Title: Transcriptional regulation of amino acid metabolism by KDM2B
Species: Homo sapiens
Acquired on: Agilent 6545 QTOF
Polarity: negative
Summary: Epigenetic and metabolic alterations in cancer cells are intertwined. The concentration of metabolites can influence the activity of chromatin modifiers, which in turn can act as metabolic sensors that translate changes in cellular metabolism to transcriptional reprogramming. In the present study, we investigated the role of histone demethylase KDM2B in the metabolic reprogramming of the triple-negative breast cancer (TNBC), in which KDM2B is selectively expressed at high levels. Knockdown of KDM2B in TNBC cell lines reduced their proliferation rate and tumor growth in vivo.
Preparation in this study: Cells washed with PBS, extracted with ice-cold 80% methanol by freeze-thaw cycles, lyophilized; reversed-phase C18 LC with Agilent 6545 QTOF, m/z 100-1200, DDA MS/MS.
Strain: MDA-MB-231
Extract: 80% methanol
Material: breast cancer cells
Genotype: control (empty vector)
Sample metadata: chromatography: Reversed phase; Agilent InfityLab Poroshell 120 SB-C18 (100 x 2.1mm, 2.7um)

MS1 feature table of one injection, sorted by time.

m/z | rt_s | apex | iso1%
395.034 | 693 | 6.8e4 | -
346.068 | 693 | 5.7e4 | -
271.156 | 693 | 4.7e4 | 19
300.063 | 693 | 1.3e5 | -
241.144 | 693 | 5.3e4 | -
338.035 | 693 | 3.8e4 | -
411.047 | 694 | 5.7e4 | -
324.993 | 694 | 1.0e5 | -
182.896 | 695 | 4.7e4 | -
247.000 | 696 | 1.1e5 | -
281.003 | 696 | 1.0e5 | -
311.013 | 696 | 6.5e4 | -
259.118 | 696 | 6.4e4 | -
489.199 | 696 | 4.8e4 | 19
483.029 | 696 | 4.4e4 | -
187.133 | 697 | 7.1e4 | -
376.987 | 699 | 5.2e4 | -
223.019 | 700 | 8.2e4 | -
479.017 | 701 | 4.5e4 | -
186.998 | 701 | 5.6e4 | -
245.139 | 701 | 4.7e4 | -
231.160 | 701 | 4.1e4 | -
206.050 | 702 | 4.6e4 | -
268.985 | 703 | 9.2e4 | -
519.011 | 703 | 4.5e4 | -
358.995 | 704 | 3.2e5 | -
333.019 | 704 | 1.3e5 | -
343.020 | 704 | 9.8e4 | 13
427.041 | 704 | 7.1e4 | -
501.020 | 704 | 4.8e4 | 22
311.127 | 704 | 4.6e4 | -
242.985 | 704 | 4.4e4 | -
209.094 | 705 | 1.5e5 | 11
211.873 | 705 | 4.7e4 | -
505.034 | 705 | 4.1e4 | -
445.032 | 706 | 9.5e4 | -
223.020 | 706 | 7.2e4 | -
473.026 | 706 | 5.0e4 | -
214.993 | 706 | 4.9e4 | -
365.024 | 706 | 1.2e5 | -
377.025 | 706 | 6.3e4 | -
388.030 | 706 | 3.7e4 | -
289.166 | 707 | 7.7e4 | -
375.009 | 707 | 6.7e4 | -
189.931 | 707 | 5.0e4 | -
182.987 | 707 | 4.0e4 | -
387.026 | 708 | 2.6e5 | -
379.040 | 708 | 6.9e4 | -
311.013 | 708 | 6.1e4 | -
215.128 | 709 | 2.1e5 | -
329.004 | 709 | 1.5e5 | -
371.015 | 709 | 1.4e5 | -
287.012 | 709 | 1.1e5 | -
411.047 | 709 | 7.8e4 | -
491.018 | 709 | 4.7e4 | -
383.015 | 709 | 1.6e5 | -
188.951 | 710 | 1.7e5 | -
259.155 | 710 | 1.0e5 | 15
310.995 | 710 | 6.2e4 | -
345.018 | 710 | 5.9e4 | -
281.046 | 711 | 6.7e4 | -
182.896 | 712 | 3.9e4 | -
253.108 | 712 | 1.4e5 | 18
264.137 | 714 | 1.0e5 | -
403.198 | 714 | 9.1e4 | 22
296.148 | 714 | 8.8e4 | -
427.041 | 714 | 6.4e4 | -
193.030 | 714 | 5.7e4 | -
271.155 | 714 | 4.2e4 | 25
296.998 | 715 | 3.3e5 | 8
278.987 | 715 | 1.1e5 | -
403.021 | 715 | 9.9e4 | 15
435.028 | 715 | 6.6e4 | -
421.187 | 715 | 4.7e4 | -
379.040 | 715 | 6.8e4 | 16
418.235 | 716 | 1.7e5 | 25
372.229 | 716 | 9.6e4 | 29
206.050 | 717 | 4.5e4 | -
587.763 | 718 | 1.9e5 | 68
279.127 | 718 | 1.3e5 | -
193.090 | 718 | 1.1e5 | -
258.171 | 718 | 8.6e4 | -
414.152 | 718 | 3.9e4 | -
417.018 | 719 | 9.2e4 | -
317.023 | 719 | 9.1e4 | -
259.155 | 719 | 8.7e4 | -
406.997 | 719 | 7.5e4 | -
541.015 | 719 | 4.2e4 | -
215.128 | 720 | 9.5e4 | -
186.998 | 720 | 5.5e4 | -
312.991 | 720 | 5.4e4 | -
343.159 | 720 | 4.6e4 | -
326.989 | 720 | 3.0e5 | -
293.151 | 720 | 1.8e5 | -
339.156 | 720 | 1.4e5 | 19
503.214 | 720 | 1.1e5 | 20
459.048 | 720 | 6.4e4 | -
329.190 | 720 | 5.7e4 | -
206.017 | 720 | 5.0e4 | -
273.134 | 720 | 4.0e4 | -
259.001 | 721 | 3.8e5 | -
337.029 | 721 | 2.1e5 | -
343.003 | 721 | 1.6e5 | 10
242.985 | 721 | 4.5e4 | -
361.010 | 721 | 1.7e5 | 11
253.010 | 721 | 5.1e4 | -
331.002 | 723 | 7.7e4 | -
317.004 | 723 | 7.3e4 | -
397.030 | 724 | 1.2e5 | -
283.001 | 724 | 1.1e5 | -
413.026 | 724 | 9.8e4 | -
347.013 | 724 | 8.1e4 | -
267.006 | 724 | 7.1e4 | -
345.018 | 724 | 5.2e4 | -
526.166 | 725 | 4.4e4 | 33
251.092 | 725 | 2.4e5 | 15
332.998 | 725 | 1.1e5 | -
173.027 | 726 | 9.7e4 | -
284.996 | 726 | 9.6e4 | -
369.000 | 727 | 1.6e5 | 12
320.998 | 727 | 1.6e5 | 10
299.012 | 727 | 6.8e4 | -
182.896 | 727 | 4.6e4 | -
269.086 | 727 | 1.9e5 | 15
403.002 | 727 | 9.6e4 | -
435.028 | 727 | 7.5e4 | -
489.039 | 727 | 4.0e4 | -
259.155 | 728 | 3.4e5 | 14
245.002 | 728 | 9.9e4 | -
215.128 | 728 | 3.9e4 | -
287.151 | 729 | 2.2e5 | 15
279.006 | 730 | 5.8e4 | -
413.024 | 731 | 8.0e4 | 22
466.998 | 731 | 7.0e4 | -
533.027 | 731 | 4.3e4 | -
186.998 | 731 | 4.9e4 | -
369.035 | 732 | 1.6e5 | -
403.021 | 732 | 1.1e5 | -
250.994 | 732 | 5.2e4 | -
489.021 | 732 | 5.2e4 | -
491.018 | 732 | 5.1e4 | -
215.042 | 732 | 4.2e4 | -
401.006 | 733 | 1.8e5 | -
344.997 | 733 | 8.6e4 | -
293.004 | 733 | 5.3e4 | -
162.981 | 733 | 6.8e4 | -
241.145 | 735 | 1.2e5 | 13
272.187 | 735 | 9.3e4 | -
300.992 | 736 | 1.3e5 | -
282.983 | 736 | 1.5e5 | 6
315.008 | 736 | 9.1e4 | 15
281.046 | 736 | 7.4e4 | -
459.048 | 736 | 5.6e4 | -
561.020 | 736 | 4.1e4 | -
328.988 | 737 | 1.1e5 | -
491.053 | 737 | 4.2e4 | -
370.961 | 738 | 3.5e5 | 10
407.016 | 738 | 7.6e4 | -
206.017 | 739 | 5.6e4 | -
285.171 | 739 | 5.0e4 | -
521.044 | 739 | 4.0e4 | -
160.975 | 739 | 4.6e4 | -
477.038 | 740 | 8.4e4 | -
182.987 | 740 | 3.7e4 | -
273.171 | 741 | 8.1e4 | 13
271.156 | 742 | 1.4e5 | 20
405.017 | 742 | 3.7e5 | 13
356.999 | 742 | 2.3e5 | -
346.995 | 742 | 1.5e5 | -
399.026 | 742 | 1.0e5 | -
370.995 | 743 | 1.2e5 | -
292.049 | 743 | 6.6e4 | -
182.896 | 743 | 4.6e4 | -
321.057 | 744 | 1.3e5 | -
551.017 | 744 | 3.8e4 | -
280.983 | 744 | 1.5e5 | 8
344.979 | 744 | 1.4e5 | -
335.013 | 744 | 1.3e5 | -
449.006 | 744 | 1.0e5 | 19
313.010 | 744 | 6.6e4 | -
569.007 | 744 | 3.7e4 | -
415.022 | 745 | 1.5e5 | -
268.985 | 745 | 1.1e5 | -
207.046 | 747 | 6.2e4 | -
543.011 | 747 | 3.9e4 | -
349.029 | 748 | 7.1e4 | -
489.038 | 748 | 5.5e4 | -
229.009 | 748 | 4.2e4 | -
289.106 | 748 | 5.8e4 | -
473.192 | 749 | 1.7e5 | 33
449.024 | 749 | 1.1e5 | -
365.005 | 749 | 8.9e4 | -
243.006 | 749 | 4.0e4 | -
240.990 | 749 | 1.7e5 | 10
213.149 | 749 | 8.8e4 | -
295.000 | 749 | 8.6e4 | -
238.072 | 749 | 7.7e4 | -
251.054 | 749 | 6.5e4 | -
287.150 | 749 | 5.1e4 | -
401.005 | 750 | 1.8e5 | -
417.214 | 750 | 1.2e5 | 24
193.030 | 750 | 6.3e4 | -
281.143 | 751 | 9.8e4 | -
331.047 | 751 | 6.7e4 | -
194.030 | 751 | 4.7e4 | -
182.896 | 751 | 4.3e4 | -
453.016 | 751 | 1.8e5 | 16
435.958 | 751 | 4.2e4 | -
160.975 | 752 | 4.9e4 | -
305.151 | 752 | 4.4e4 | -
369.035 | 753 | 1.5e5 | -
427.020 | 753 | 1.0e5 | -
351.157 | 753 | 8.4e4 | -
228.990 | 753 | 4.1e4 | -
199.133 | 753 | 1.1e5 | -
329.004 | 753 | 9.8e4 | -
269.139 | 753 | 8.3e4 | -
231.160 | 753 | 3.7e4 | -
437.023 | 754 | 2.9e5 | -
433.012 | 754 | 1.9e5 | 16
431.015 | 754 | 1.2e5 | -
367.020 | 754 | 1.1e5 | -
244.985 | 754 | 7.2e4 | -
297.135 | 754 | 6.2e4 | -
186.998 | 754 | 5.4e4 | -
745.346 | 754 | 3.9e4 | 79
332.998 | 755 | 1.1e5 | -
368.999 | 755 | 1.4e5 | -
311.133 | 755 | 5.6e4 | -
229.144 | 755 | 4.5e4 | -
379.001 | 756 | 1.8e5 | -
360.994 | 756 | 1.7e5 | -
417.214 | 756 | 1.2e5 | -
274.976 | 757 | 3.7e5 | -
353.004 | 757 | 1.6e5 | -
320.998 | 757 | 1.3e5 | -
403.002 | 757 | 1.3e5 | -
512.269 | 757 | 5.3e4 | 35
489.000 | 757 | 4.6e4 | -
338.989 | 758 | 1.9e5 | -
424.011 | 758 | 4.7e4 | -
286.202 | 758 | 4.0e4 | -
463.023 | 758 | 1.3e5 | -
288.992 | 758 | 9.3e4 | -
464.187 | 758 | 7.5e4 | 22
489.019 | 758 | 5.6e4 | -
537.038 | 758 | 4.5e4 | -
543.028 | 758 | 4.3e4 | -
347.244 | 758 | 4.2e4 | -
406.996 | 759 | 1.1e5 | -
543.047 | 759 | 4.8e4 | 31
583.023 | 759 | 4.3e4 | -
579.030 | 759 | 4.2e4 | 23
575.016 | 759 | 4.1e4 | -
389.005 | 760 | 1.4e5 | -
871.496 | 760 | 8.8e4 | 47
311.012 | 760 | 5.4e4 | -
565.032 | 760 | 4.1e4 | -
344.979 | 760 | 1.1e5 | -
312.991 | 760 | 8.2e4 | -
201.113 | 760 | 6.3e4 | -
187.042 | 760 | 5.3e4 | -
419.033 | 761 | 2.2e5 | -
374.990 | 761 | 1.7e5 | -
259.155 | 761 | 7.3e4 | -
310.995 | 761 | 5.5e4 | -
523.023 | 761 | 5.3e4 | -
245.002 | 761 | 4.8e4 | -
438.026 | 761 | 4.5e4 | -
549.001 | 761 | 3.8e4 | -
399.026 | 761 | 1.1e5 | -
160.975 | 761 | 4.8e4 | -
597.039 | 761 | 3.8e4 | -
280.984 | 763 | 7.3e4 | -
376.985 | 763 | 1.7e5 | 13
201.149 | 763 | 6.7e4 | -
403.234 | 763 | 5.3e4 | -
402.045 | 763 | 4.7e4 | -
605.027 | 763 | 4.1e4 | -
272.187 | 764 | 7.2e4 | -
303.182 | 764 | 5.0e4 | -
244.002 | 765 | 5.2e4 | -
209.154 | 766 | 9.5e4 | -
331.001 | 766 | 8.9e4 | -
173.027 | 766 | 1.2e5 | -
298.994 | 766 | 1.2e5 | 11
397.030 | 766 | 9.7e4 | -
325.009 | 767 | 1.3e5 | 11
489.000 | 767 | 5.8e4 | -
229.144 | 768 | 5.0e4 | -
425.007 | 768 | 7.2e4 | -
339.007 | 769 | 1.1e5 | -
327.007 | 769 | 8.0e4 | -
199.016 | 769 | 5.6e4 | -
285.171 | 769 | 4.4e4 | -
297.147 | 770 | 2.9e5 | 12
533.007 | 770 | 6.4e4 | -
271.192 | 770 | 3.7e4 | -
506.178 | 770 | 4.8e4 | -
459.027 | 771 | 7.4e4 | -
287.151 | 771 | 4.7e4 | -
423.008 | 772 | 3.4e5 | -
397.011 | 772 | 1.1e5 | -
256.985 | 772 | 6.1e4 | -
549.037 | 772 | 5.9e4 | -
399.203 | 772 | 5.0e4 | -
498.172 | 772 | 5.0e4 | -
429.036 | 772 | 1.3e5 | 17
425.025 | 772 | 1.1e5 | -
348.201 | 772 | 8.1e4 | -
257.176 | 772 | 5.3e4 | -
555.029 | 772 | 5.0e4 | 25
229.009 | 772 | 4.4e4 | -
485.360 | 773 | 2.5e5 | 25
408.992 | 773 | 2.1e5 | -
356.998 | 773 | 1.6e5 | -
388.106 | 773 | 1.2e5 | -
300.135 | 773 | 1.1e5 | -
477.038 | 773 | 9.3e4 | -
288.182 | 773 | 7.8e4 | -
372.134 | 773 | 7.1e4 | -
342.101 | 773 | 5.7e4 | -
225.149 | 773 | 5.5e4 | -
340.153 | 773 | 5.4e4 | -
573.019 | 773 | 5.1e4 | -
507.342 | 773 | 4.4e4 | -
347.204 | 773 | 4.1e4 | -
264.158 | 773 | 3.8e4 | -
391.001 | 774 | 3.7e5 | 10
318.068 | 774 | 8.4e4 | -
509.044 | 774 | 7.1e4 | -
365.004 | 776 | 9.7e4 | -
458.990 | 776 | 6.8e4 | -
525.056 | 776 | 6.1e4 | -
871.496 | 776 | 2.9e5 | 43
347.197 | 776 | 1.3e5 | -
425.007 | 776 | 8.4e4 | -
187.042 | 777 | 4.9e4 | -
120.044 | 777 | 4.8e4 | -
193.099 | 778 | 1.7e5 | -
283.191 | 779 | 4.7e4 | -
302.987 | 779 | 8.2e4 | -
309.171 | 779 | 6.6e4 | -
287.186 | 780 | 4.4e4 | -
399.009 | 781 | 1.0e5 | -
459.027 | 781 | 7.3e4 | -
252.990 | 781 | 7.0e4 | -
244.985 | 781 | 6.3e4 | -
293.045 | 781 | 4.5e4 | -
583.023 | 781 | 3.7e4 | -
507.028 | 781 | 8.4e4 | -
315.007 | 781 | 7.0e4 | -
489.037 | 781 | 6.0e4 | -
310.994 | 781 | 5.7e4 | -
357.175 | 781 | 4.6e4 | -
201.113 | 781 | 4.6e4 | -
127.111 | 781 | 4.1e4 | -
301.166 | 782 | 1.3e5 | 18
485.025 | 782 | 9.9e4 | -
250.995 | 783 | 1.1e5 | -
299.187 | 783 | 8.3e4 | 24
259.192 | 783 | 4.6e4 | -
273.171 | 783 | 2.0e5 | 13
161.044 | 783 | 6.4e4 | -
272.187 | 783 | 4.1e4 | -
304.213 | 784 | 7.6e4 | -
206.050 | 784 | 7.2e4 | -
269.002 | 785 | 4.4e4 | -
318.146 | 785 | 2.7e5 | -
363.008 | 785 | 9.8e4 | -
559.040 | 785 | 9.4e4 | -
591.047 | 785 | 6.0e4 | -
431.032 | 786 | 1.2e5 | -
223.134 | 786 | 9.3e4 | -
601.034 | 786 | 3.8e4 | -
431.230 | 787 | 3.3e5 | 29
458.990 | 787 | 9.6e4 | -
524.245 | 787 | 5.7e4 | 33
317.003 | 787 | 1.0e5 | -
230.054 | 787 | 9.3e4 | -
425.024 | 787 | 8.7e4 | -
517.031 | 787 | 7.7e4 | -
587.036 | 787 | 4.6e4 | -
348.060 | 787 | 4.3e4 | -
421.012 | 788 | 1.3e5 | -
495.028 | 788 | 1.2e5 | -
457.031 | 788 | 9.0e4 | -
303.057 | 788 | 7.0e4 | -
313.148 | 788 | 6.4e4 | -
338.989 | 789 | 1.3e5 | -
549.037 | 789 | 5.2e4 | -
224.995 | 789 | 5.0e4 | -
452.042 | 789 | 3.7e4 | -
343.000 | 789 | 1.3e5 | -
509.024 | 789 | 1.1e5 | -
344.997 | 789 | 1.1e5 | -
245.002 | 789 | 8.5e4 | -
228.990 | 789 | 4.6e4 | -
601.012 | 789 | 4.3e4 | -
469.029 | 790 | 2.8e5 | -
